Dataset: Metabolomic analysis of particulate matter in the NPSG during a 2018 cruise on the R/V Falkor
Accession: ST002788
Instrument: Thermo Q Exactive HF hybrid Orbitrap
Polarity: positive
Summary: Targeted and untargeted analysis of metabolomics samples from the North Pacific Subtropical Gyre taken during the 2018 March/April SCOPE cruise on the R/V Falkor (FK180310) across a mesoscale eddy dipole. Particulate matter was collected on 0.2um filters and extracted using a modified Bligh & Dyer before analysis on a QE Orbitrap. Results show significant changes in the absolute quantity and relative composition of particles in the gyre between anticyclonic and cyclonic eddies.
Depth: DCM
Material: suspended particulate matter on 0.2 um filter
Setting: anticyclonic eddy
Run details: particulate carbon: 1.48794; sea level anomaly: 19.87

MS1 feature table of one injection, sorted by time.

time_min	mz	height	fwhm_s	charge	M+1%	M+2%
3.32	118.123	6.7e4	32	-	-	-
3.32	387.200	6.3e4	41	-	-	-
3.34	165.062	7.2e4	33	-	-	-
3.34	452.249	6.3e4	16	-	-	-
3.34	321.211	6.1e4	11	-	-	-
3.34	103.051	6.0e4	6	-	-	-
3.34	340.197	5.8e4	16	-	-	-
3.34	84.081	5.5e4	5	-	-	-
3.37	454.265	6.5e4	47	-	-	-
3.37	107.050	5.8e4	6	-	-	-
3.37	369.228	5.3e4	17	-	-	-
3.38	128.107	7.5e4	23	-	-	-
3.38	301.126	6.2e4	31	-	-	-
3.38	149.060	6.2e4	13	-	-	-
3.38	244.118	6.1e4	21	-	-	-
3.38	228.131	6.0e4	24	-	-	-
3.43	391.284	5.4e4	7	-	-	-
3.44	73.532	5.9e4	9	-	-	-
3.46	476.285	6.9e4	34	-	-	-
3.46	284.149	6.7e4	8	-	-	-
3.47	164.101	1.3e5	24	-	-	-
3.47	339.180	6.6e4	24	-	-	-
3.47	374.254	6.1e4	12	-	-	-
3.47	281.174	6.1e4	19	-	-	-
3.47	379.216	6.0e4	9	-	-	-
3.47	354.212	5.9e4	14	-	-	-
3.47	220.118	5.0e4	6	-	-	-
3.49	96.089	6.2e4	42	-	-	-
3.49	87.056	5.8e4	8	-	-	-
3.49	345.191	5.6e4	7	-	-	-
3.49	307.195	5.5e4	8	-	-	-
3.49	173.129	4.8e4	7	-	-	-
3.50	322.222	7.5e4	85	-	-	-
3.50	205.122	5.9e4	9	-	-	-
3.50	340.196	5.6e4	4	-	-	-
3.50	212.136	5.6e4	14	-	-	-
3.50	119.090	5.1e4	16	-	-	-
3.52	411.989	7.6e4	18	-	-	-
3.52	240.123	6.8e4	77	-	-	-
3.53	141.047	9.0e4	15	-	-	-
3.55	71.050	5.7e4	16	-	-	-
3.58	313.045	5.9e4	9	-	-	-
3.59	274.093	9.5e4	19	-	-	-
3.59	183.029	6.4e4	18	-	-	-
3.59	161.133	6.3e4	34	-	-	-
3.59	182.082	6.1e4	11	-	-	-
3.59	157.170	6.1e4	16	-	-	-
3.59	110.097	5.9e4	18	-	-	-
3.59	103.087	5.7e4	21	-	-	-
3.61	127.112	5.7e4	13	-	-	-
3.61	118.123	5.1e4	9	-	-	-
3.63	265.143	6.3e4	18	-	-	-
3.64	340.197	5.9e4	11	-	-	-
3.66	225.207	1.3e5	246	-	-	-
3.66	315.301	7.6e4	32	-	-	-
3.66	105.045	6.6e4	21	-	-	-
3.67	97.040	6.6e4	55	-	-	-
3.67	362.181	6.6e4	54	-	-	-
3.67	365.237	6.4e4	13	-	-	-
3.67	362.254	6.0e4	10	-	-	-
3.67	111.039	5.3e4	9	-	-	-
3.69	115.087	1.5e5	17	-	-	-
3.72	103.051	5.9e4	8	-	-	-
3.75	232.118	7.9e4	28	-	-	-
3.75	321.210	6.4e4	8	-	-	-
3.75	203.092	6.3e4	8	-	-	-
3.75	141.054	6.1e4	24	-	-	-
3.75	256.154	5.9e4	22	-	-	-
3.76	374.254	6.1e4	9	-	-	-
3.76	173.117	6.0e4	10	-	-	-
3.78	111.056	1.5e5	477	-	-	-
3.78	358.222	8.0e4	126	-	-	-
3.78	179.082	6.9e4	10	-	-	-
3.78	288.217	6.6e4	13	-	-	-
3.78	345.191	6.6e4	14	-	-	-
3.78	214.107	6.5e4	44	-	-	-
3.78	492.280	5.3e4	10	-	-	-
3.79	195.102	1.8e5	471	-	-	-
3.79	343.211	7.6e4	56	-	-	-
3.79	183.029	7.0e4	9	-	-	-
3.79	237.112	6.8e4	21	-	-	-
3.79	317.160	6.7e4	50	-	-	-
3.79	259.154	6.5e4	19	-	-	-
3.79	369.228	5.8e4	10	-	-	-
3.79	83.086	5.6e4	8	-	-	-
3.81	433.094	1.9e5	14	-	-	-
3.81	315.143	7.6e4	5	-	-	-
3.81	363.221	7.3e4	62	-	-	-
3.81	391.284	7.0e4	14	-	-	-
3.81	494.296	6.3e4	14	-	-	-
3.81	394.207	5.8e4	12	-	-	-
3.81	227.201	5.7e4	9	-	-	-
3.82	195.138	2.8e5	475	-	-	-
3.82	449.089	2.2e5	16	-	-	-
3.82	126.066	2.2e5	125	-	-	-
3.82	157.086	2.2e5	474	-	-	-
3.82	120.033	1.8e5	14	-	-	-
3.82	191.107	1.1e5	284	-	-	-
3.82	268.154	7.2e4	32	-	-	-
3.82	241.004	6.7e4	20	-	-	-
3.82	84.081	6.5e4	6	-	-	-
3.82	149.082	6.3e4	21	-	-	-
3.82	462.270	6.2e4	8	-	-	-
3.82	385.221	6.0e4	26	-	-	-
3.82	290.269	5.9e4	5	-	-	-
3.82	237.160	5.9e4	14	-	-	-
3.82	227.091	5.4e4	7	-	-	-
3.84	141.113	1.6e5	17	-	-	-
3.84	525.085	1.4e5	9	-	-	-
3.84	121.030	1.0e5	14	-	-	-
3.84	157.170	7.4e4	12	-	-	-
3.84	228.131	7.2e4	18	-	-	-
3.84	420.223	7.0e4	37	-	-	-
3.84	383.205	6.6e4	47	-	-	-
3.84	142.123	5.9e4	11	-	-	-
3.85	386.042	9.4e4	13	-	-	-
3.85	273.170	8.7e4	319	-	-	-
3.85	466.265	6.9e4	56	-	-	-
3.85	182.077	6.4e4	48	-	-	-
3.85	244.118	6.0e4	11	-	-	-
3.85	283.283	6.0e4	22	-	-	-
3.85	287.185	5.7e4	11	-	-	-
3.87	281.174	6.8e4	84	-	-	-
3.87	75.100	5.8e4	27	-	-	-
3.88	195.081	1.3e5	42	-	-	-
3.88	387.200	7.5e4	8	-	-	-
3.90	198.113	9.2e4	138	-	-	-
3.90	165.062	7.1e4	5	-	-	-
3.90	118.123	6.5e4	15	-	-	-
3.90	147.092	6.4e4	5	-	-	-
3.90	119.090	6.0e4	14	-	-	-
3.90	166.071	5.6e4	9	-	-	-
3.91	341.196	1.3e5	404	-	-	-
3.91	105.045	6.3e4	17	-	-	-
3.93	393.231	5.7e4	7	-	-	-
3.94	184.105	7.2e4	93	-	-	-
3.94	243.207	6.4e4	54	-	-	-
3.94	452.249	6.0e4	26	-	-	-
3.96	422.275	1.2e5	416	-	-	-
3.96	147.117	1.1e5	477	-	-	-
3.96	230.175	7.8e4	29	-	-	-
3.96	117.102	7.2e4	85	-	-	-
3.96	309.169	6.2e4	7	-	-	-
3.96	301.127	6.1e4	9	-	-	-
3.96	323.187	5.8e4	8	-	-	-
3.96	297.049	5.7e4	7	-	-	-
3.97	126.091	7.1e4	129	-	-	-
3.97	278.211	6.3e4	9	-	-	-
3.97	394.207	6.1e4	15	-	-	-
3.97	288.217	5.9e4	10	-	-	-
3.99	259.154	6.4e4	9	-	-	-
3.99	315.143	6.3e4	5	-	-	-
4.00	200.128	6.6e4	16	-	-	-
4.03	147.984	8.5e4	130	-	-	-
4.03	143.082	6.7e4	23	-	-	-
4.05	133.084	9.4e4	17	-	-	-
4.05	96.089	6.2e4	5	-	-	-
4.05	383.205	5.8e4	7	-	-	-
4.05	340.197	5.7e4	8	-	-	-
4.05	315.301	5.5e4	10	-	-	-
4.05	336.326	5.4e4	6	-	-	-
4.06	114.066	2.3e5	16	-	-	-
4.06	182.109	9.1e4	14	-	-	-
4.08	150.091	1.7e5	451	-	-	-
4.08	182.077	6.8e4	6	-	-	-
4.08	196.083	6.5e4	13	-	-	-
4.08	406.207	5.9e4	11	-	-	-
4.08	128.107	5.4e4	11	-	-	-
4.09	354.940	6.6e4	11	-	-	-
4.11	237.911	1.1e5	161	-	-	-
4.11	321.210	6.8e4	9	-	-	-
4.11	147.092	6.5e4	66	-	-	-
4.11	369.228	6.2e4	19	-	-	-
4.11	167.118	6.1e4	5	-	-	-
4.12	134.090	1.5e5	19	-	-	-
4.12	271.190	8.0e4	197	-	-	-
4.12	355.174	6.5e4	21	-	-	-
4.12	107.050	5.4e4	18	-	-	-
4.12	290.269	5.2e4	11	-	-	-
4.14	135.097	9.4e4	27	-	-	-
4.14	180.096	8.7e4	15	-	-	-
4.14	295.152	7.6e4	83	-	-	-
4.14	228.131	7.4e4	63	-	-	-
4.14	313.143	6.2e4	19	-	-	-
4.14	462.270	6.2e4	15	-	-	-
4.14	278.196	6.1e4	43	-	-	-
4.14	336.238	5.9e4	15	-	-	-
4.15	141.054	6.0e4	11	-	-	-
4.15	166.071	4.9e4	8	-	-	-
4.17	202.108	1.0e5	162	-	-	-
4.17	476.285	5.6e4	15	-	-	-
4.17	391.284	5.1e4	8	-	-	-
4.18	244.118	5.6e4	18	-	-	-
4.18	227.092	5.5e4	13	-	-	-
4.20	137.046	1.8e5	23	-	-	-
4.20	315.301	6.7e4	25	-	-	-
4.20	256.154	6.7e4	39	-	-	-
4.20	385.221	6.2e4	10	-	-	-
4.21	362.254	6.5e4	9	-	-	-
4.23	73.532	5.6e4	6	-	-	-
4.24	127.112	7.5e4	18	-	-	-
4.24	218.102	6.7e4	7	-	-	-
4.26	146.118	2.7e5	17	-	-	-
4.27	90.055	6.2e4	10	-	-	-
4.27	167.118	5.7e4	17	-	-	-
4.29	96.089	6.3e4	35	-	-	-
4.29	119.069	6.1e4	24	-	-	-
4.30	120.081	2.7e5	22	-	-	-
4.30	158.118	1.5e5	35	-	-	-
4.30	146.093	1.1e5	22	-	-	-
4.30	268.154	8.1e4	62	-	-	-
4.30	140.143	7.1e4	43	-	-	-
4.30	141.054	6.4e4	24	-	-	-
4.30	140.079	6.1e4	8	-	-	-
4.30	288.217	5.8e4	9	-	-	-
4.30	113.071	5.6e4	12	-	-	-
4.30	85.029	5.1e4	9	-	-	-
4.32	105.045	5.8e4	34	-	-	-
4.34	454.265	6.4e4	26	-	-	-
4.34	173.117	5.4e4	12	-	-	-
4.35	174.136	1.6e5	18	-	-	-
4.35	128.131	1.0e5	17	-	-	-
4.35	237.112	7.3e4	39	-	-	-
4.35	166.071	5.9e4	9	-	-	-
4.35	383.205	5.5e4	9	-	-	-
4.35	309.168	5.0e4	9	-	-	-
4.37	239.128	2.0e5	454	-	-	-
4.37	177.132	7.4e4	17	-	-	-
4.37	147.080	7.4e4	55	-	-	-
4.37	358.222	7.2e4	13	-	-	-
4.37	354.212	6.8e4	41	-	-	-
4.37	393.232	6.2e4	9	-	-	-
4.37	149.060	6.1e4	8	-	-	-
4.37	369.228	6.1e4	6	-	-	-
4.37	343.212	5.8e4	24	-	-	-
4.37	258.170	5.7e4	5	-	-	-
4.37	341.104	4.9e4	10	-	-	-
4.38	195.027	1.1e5	15	-	-	-
4.38	265.143	6.6e4	36	-	-	-
4.38	118.123	6.5e4	16	-	-	-
4.38	464.286	6.2e4	10	-	-	-
4.38	205.122	5.8e4	13	-	-	-
4.38	96.045	5.6e4	14	-	-	-
4.38	354.051	5.3e4	5	-	-	-
4.40	297.050	6.7e4	26	-	-	-
4.40	103.087	6.6e4	22	-	-	-
4.40	362.253	5.8e4	11	-	-	-
4.40	232.118	5.5e4	6	-	-	-
4.41	161.132	7.0e4	21	-	-	-
4.41	90.055	6.1e4	25	-	-	-
4.46	278.211	6.9e4	19	-	-	-
4.46	345.191	5.5e4	5	-	-	-
4.46	164.107	5.3e4	9	-	-	-
4.47	174.022	7.3e4	7	-	-	-
4.47	466.265	6.5e4	36	-	-	-
4.47	340.197	6.4e4	36	-	-	-
4.47	182.118	5.9e4	14	-	-	-
4.47	172.133	5.6e4	31	-	-	-
4.47	406.207	5.5e4	13	-	-	-
4.47	73.532	5.3e4	7	-	-	-
4.47	142.123	5.3e4	14	-	-	-
4.47	97.040	5.1e4	10	-	-	-
4.49	102.128	6.0e4	6	-	-	-
4.50	140.079	7.9e4	10	-	-	-
4.50	313.045	4.9e4	9	-	-	-
4.53	157.170	6.9e4	49	-	-	-
4.53	301.126	5.8e4	9	-	-	-
4.55	192.123	2.0e5	21	-	-	-
4.55	232.118	6.2e4	9	-	-	-
4.55	283.283	5.2e4	13	-	-	-
4.56	101.079	7.1e4	174	-	-	-
4.56	218.102	6.1e4	18	-	-	-
4.56	259.154	5.3e4	13	-	-	-
4.58	336.326	6.8e4	7	-	-	-
4.58	128.107	5.8e4	20	-	-	-
4.58	478.301	5.8e4	7	-	-	-
4.58	270.170	5.6e4	10	-	-	-
4.59	251.985	6.3e4	38	-	-	-
4.61	209.052	1.0e5	11	-	-	-
4.61	167.143	7.6e4	149	-	-	-
4.61	385.221	6.1e4	6	-	-	-
4.61	167.093	6.0e4	22	-	-	-
4.61	221.154	5.7e4	22	-	-	-
4.61	315.143	5.5e4	9	-	-	-
4.61	323.187	5.2e4	6	-	-	-
4.62	238.107	7.8e4	17	-	-	-
4.62	247.166	7.7e4	85	-	-	-
4.62	406.207	6.3e4	8	-	-	-
4.62	462.270	5.9e4	13	-	-	-
4.62	143.107	5.2e4	11	-	-	-
4.64	411.989	9.4e4	73	-	-	-
4.64	184.097	8.3e4	98	-	-	-
4.64	155.081	7.4e4	15	-	-	-
4.64	84.081	6.9e4	32	-	-	-
4.64	307.195	6.5e4	10	-	-	-
4.64	354.940	6.2e4	20	-	-	-
4.64	227.092	5.4e4	13	-	-	-
4.67	103.051	6.4e4	15	-	-	-
4.68	354.051	6.9e4	15	-	-	-
4.68	161.132	5.1e4	7	-	-	-
4.73	168.150	6.7e4	15	-	-	-
4.73	288.217	5.6e4	18	-	-	-
4.74	224.128	1.1e5	468	-	-	-
4.74	182.077	6.9e4	50	-	-	-
4.74	97.040	5.6e4	13	-	-	-
4.74	111.067	5.3e4	8	-	-	-
4.76	387.200	6.9e4	48	-	-	-
4.76	339.180	6.5e4	15	-	-	-
4.76	383.205	5.3e4	18	-	-	-
4.76	332.243	5.0e4	5	-	-	-
4.76	149.082	5.0e4	15	-	-	-
4.78	212.140	1.4e5	22	-	-	-
4.78	274.274	1.2e5	424	-	-	-
4.78	102.067	7.9e4	12	-	-	-
4.78	237.112	6.5e4	33	-	-	-
4.78	103.087	5.7e4	21	-	-	-
4.78	355.174	5.6e4	16	-	-	-
4.79	454.265	6.5e4	23	-	-	-
4.79	354.212	6.0e4	6	-	-	-
4.81	432.259	8.6e4	157	-	-	-
4.81	322.222	7.6e4	67	-	-	-
4.81	466.265	6.4e4	34	-	-	-
4.82	228.098	2.0e5	15	-	-	-
4.82	165.062	1.4e5	36	-	-	-
4.82	204.079	9.6e4	18	-	-	-
4.82	159.028	9.5e4	18	-	-	-
4.82	221.117	8.7e4	334	-	-	-
4.82	284.149	7.1e4	32	-	-	-
4.82	251.985	6.5e4	6	-	-	-
4.82	221.153	6.2e4	7	-	-	-
4.82	256.154	6.2e4	30	-	-	-
4.82	448.291	5.4e4	8	-	-	-
4.82	166.071	5.4e4	5	-	-	-
4.82	237.185	5.1e4	12	-	-	-
4.82	301.126	5.0e4	7	-	-	-
4.84	194.085	7.3e4	50	-	-	-
4.84	343.212	6.0e4	6	-	-	-
4.85	297.050	5.7e4	29	-	-	-
4.88	464.286	7.2e4	35	-	-	-
4.88	142.086	6.3e4	5	-	-	-
4.88	362.254	5.9e4	25	-	-	-
4.88	71.050	5.2e4	5	-	-	-
4.88	235.132	5.2e4	7	-	-	-
4.90	278.211	6.9e4	49	-	-	-
4.90	173.117	6.1e4	10	-	-	-
4.90	240.142	5.6e4	7	-	-	-
4.93	150.077	5.6e4	10	-	-	-
4.94	321.210	7.3e4	6	-	-	-
4.94	214.107	7.3e4	18	-	-	-
4.94	354.051	7.2e4	11	-	-	-
4.94	216.123	6.4e4	34	-	-	-
4.94	134.118	5.6e4	18	-	-	-
4.96	149.060	5.0e4	7	-	-	-
4.99	317.159	6.6e4	21	-	-	-
4.99	105.045	6.3e4	9	-	-	-
4.99	323.187	5.6e4	14	-	-	-
5.00	243.159	7.8e4	86	-	-	-
5.00	343.212	6.4e4	14	-	-	-
5.00	161.132	5.5e4	13	-	-	-
5.02	313.143	6.6e4	36	-	-	-
5.02	355.174	5.5e4	15	-	-	-
5.02	140.143	5.3e4	7	-	-	-
5.03	220.118	6.2e4	6	-	-	-
5.03	251.985	6.1e4	12	-	-	-
5.05	167.118	6.4e4	27	-	-	-
5.06	102.128	6.4e4	42	-	-	-
5.06	365.237	6.1e4	10	-	-	-
5.06	448.290	5.1e4	6	-	-	-
5.09	103.087	6.8e4	12	-	-	-
5.09	118.123	6.3e4	46	-	-	-
5.09	321.210	5.9e4	9	-	-	-
5.09	301.126	5.7e4	7	-	-	-
5.09	188.092	5.5e4	7	-	-	-
5.09	127.112	5.3e4	9	-	-	-
5.11	278.196	6.0e4	18	-	-	-
5.12	391.284	6.2e4	5	-	-	-
5.12	345.190	5.2e4	12	-	-	-
5.14	326.056	2.1e5	20	-	-	-
5.14	478.301	5.9e4	9	-	-	-
5.15	197.122	1.0e5	17	-	-	-
5.15	235.133	6.4e4	27	-	-	-
5.17	354.051	7.6e4	13	-	-	-
5.17	172.133	5.9e4	6	-	-	-
5.18	196.116	1.1e5	20	-	-	-
5.18	166.071	5.8e4	10	-	-	-
5.20	221.154	7.3e4	16	-	-	-
5.20	186.944	6.9e4	39	-	-	-
5.20	315.143	6.9e4	26	-	-	-
5.22	384.109	1.8e5	22	-	-	-
5.22	158.101	7.2e4	12	-	-	-
5.22	406.207	6.5e4	24	-	-	-
5.25	141.054	5.8e4	12	-	-	-
5.26	429.005	9.6e4	22	-	-	-
5.26	387.200	6.7e4	24	-	-	-
5.26	411.989	6.1e4	6	-	-	-
5.26	96.089	6.0e4	8	-	-	-
5.28	396.223	1.0e5	265	-	-	-
5.29	123.117	2.9e5	424	-	-	-
5.29	151.148	9.6e4	336	-	-	-
5.29	374.254	6.8e4	12	-	-	-
